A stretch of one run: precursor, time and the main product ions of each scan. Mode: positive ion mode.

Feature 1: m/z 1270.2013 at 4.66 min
195.116; 17.3 | 438.241; 44.3 | 439.244; 15.9 | 535.295; 66.9 | 536.297; 22.4 | 614.338; 28.8 | 632.350; 36.6 | 633.352; 17.2 | 662.375; 17.0 | 696.381; 52.3 | 697.387; 26.0 | 729.404; 100.0 | 730.408; 54.6 | 1018.551; 17.2 | 1024.541; 20.9 | 1121.606; 31.3 | 1121.938; 24.1 | 1122.277; 19.3

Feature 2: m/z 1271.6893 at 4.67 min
302.154; 17.3 | 438.242; 44.7 | 535.297; 50.4 | 614.335; 20.6 | 632.349; 30.4 | 696.383; 51.5 | 697.388; 22.3 | 729.404; 100.0 | 730.405; 43.0 | 1018.547; 26.3 | 1024.540; 20.9 | 1056.896; 19.6 | 1057.239; 16.3 | 1121.274; 28.3 | 1121.606; 47.9 | 1121.940; 34.9 | 1122.276; 32.8 | 1122.612; 15.9

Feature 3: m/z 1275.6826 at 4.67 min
126.058; 55.3 | 195.114; 45.7 | 233.132; 38.0 | 438.240; 48.2 | 535.296; 59.3 | 632.350; 39.7 | 696.380; 99.6 | 697.383; 63.3 | 729.402; 100.0 | 730.409; 52.5 | 860.965; 34.0 | 1057.236; 32.9 | 1121.275; 36.0 | 1121.605; 97.4 | 1121.943; 96.7 | 1122.274; 89.6 | 1122.607; 60.8 | 1275.676; 36.1

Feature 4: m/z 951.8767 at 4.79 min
86.098; 19.8 | 110.074; 19.2 | 119.051; 6.8 | 120.083; 49.5 | 129.104; 12.0 | 136.078; 100.0 | 137.081; 8.2 | 159.093; 9.3 | 199.184; 10.1 | 201.126; 10.2 | 212.107; 15.5 | 279.105; 7.5 | 297.198; 12.5 | 325.193; 8.1 | 718.343; 6.6 | 718.842; 5.9 | 774.884; 6.2 | 775.388; 7.8

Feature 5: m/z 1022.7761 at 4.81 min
86.098; 31.0 | 110.073; 19.8 | 120.083; 55.1 | 129.105; 12.8 | 136.078; 100.0 | 159.094; 11.2 | 199.184; 25.8 | 201.127; 11.1 | 212.105; 23.2 | 279.102; 10.0 | 297.197; 14.7 | 302.104; 8.1 | 325.193; 12.2 | 603.286; 9.0 | 612.793; 8.2 | 718.346; 8.9 | 775.388; 8.6 | 789.350; 9.0

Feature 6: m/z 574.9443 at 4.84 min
70.066; 6.8 | 86.099; 4.8 | 91.056; 6.1 | 92.060; 5.4 | 110.072; 15.5 | 119.052; 7.8 | 129.106; 4.4 | 133.064; 10.2 | 135.006; 7.0 | 136.078; 100.0 | 157.108; 5.1 | 171.042; 6.0 | 225.104; 4.5 | 231.134; 6.1 | 278.120; 4.5 | 473.271; 5.6 | 537.621; 4.7 | 573.336; 5.5

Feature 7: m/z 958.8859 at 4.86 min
86.097; 16.8 | 110.073; 7.1 | 119.051; 7.8 | 120.083; 51.6 | 129.105; 13.8 | 130.068; 10.5 | 136.078; 100.0 | 137.082; 8.5 | 159.094; 15.3 | 187.147; 6.8 | 201.126; 8.7 | 212.106; 11.4 | 226.121; 6.4 | 257.097; 4.9 | 274.125; 5.4 | 279.102; 6.9 | 733.881; 6.5 | 790.435; 4.9

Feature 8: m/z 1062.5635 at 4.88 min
86.098; 44.9 | 110.073; 21.5 | 120.083; 99.0 | 129.103; 15.5 | 136.077; 100.0 | 201.126; 21.2 | 207.118; 27.0 | 235.111; 32.3 | 258.113; 30.4 | 313.159; 64.6 | 407.235; 15.4 | 425.246; 21.9 | 783.426; 24.5 | 783.926; 18.2 | 818.955; 23.2 | 819.457; 15.9 | 825.470; 27.9 | 849.931; 17.0

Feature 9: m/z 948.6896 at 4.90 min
86.099; 23.0 | 110.074; 11.0 | 119.051; 7.9 | 120.083; 62.3 | 129.104; 14.3 | 136.078; 100.0 | 137.081; 11.8 | 159.093; 8.6 | 187.147; 10.2 | 199.183; 15.1 | 201.125; 13.9 | 212.107; 21.1 | 215.143; 6.9 | 279.102; 8.5 | 284.144; 6.7 | 297.196; 14.0 | 325.191; 7.3 | 774.882; 7.7

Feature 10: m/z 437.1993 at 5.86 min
169.049; 1.0 | 259.097; 1.9 | 303.124; 18.8 | 304.128; 3.9 | 437.199; 100.0

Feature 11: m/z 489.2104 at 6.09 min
112.993; 9.0 | 131.003; 22.7 | 149.013; 35.8 | 167.026; 11.0 | 228.972; 100.0 | 229.974; 6.4 | 230.967; 7.9 | 246.982; 94.5 | 264.995; 8.5 | 311.131; 10.6 | 323.126; 5.9 | 341.133; 5.8 | 397.162; 90.7 | 398.165; 17.3 | 415.171; 67.3 | 416.177; 15.2 | 433.183; 10.7 | 487.330; 8.8

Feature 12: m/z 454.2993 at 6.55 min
95.086; 2.4 | 98.986; 4.7 | 109.103; 3.0 | 123.120; 5.6 | 155.012; 2.7 | 173.021; 2.6 | 188.960; 2.1 | 223.967; 2.3 | 239.239; 3.1 | 282.283; 12.5 | 283.284; 2.9 | 313.277; 100.0 | 314.282; 22.3 | 393.239; 2.0 | 451.309; 2.5

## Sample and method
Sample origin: Homo sapiens
Instrument: maXis
Sample: extract: methanol; time: time point 3; material: saliva
Project: SEED - Saliva Metabolomics
Accession: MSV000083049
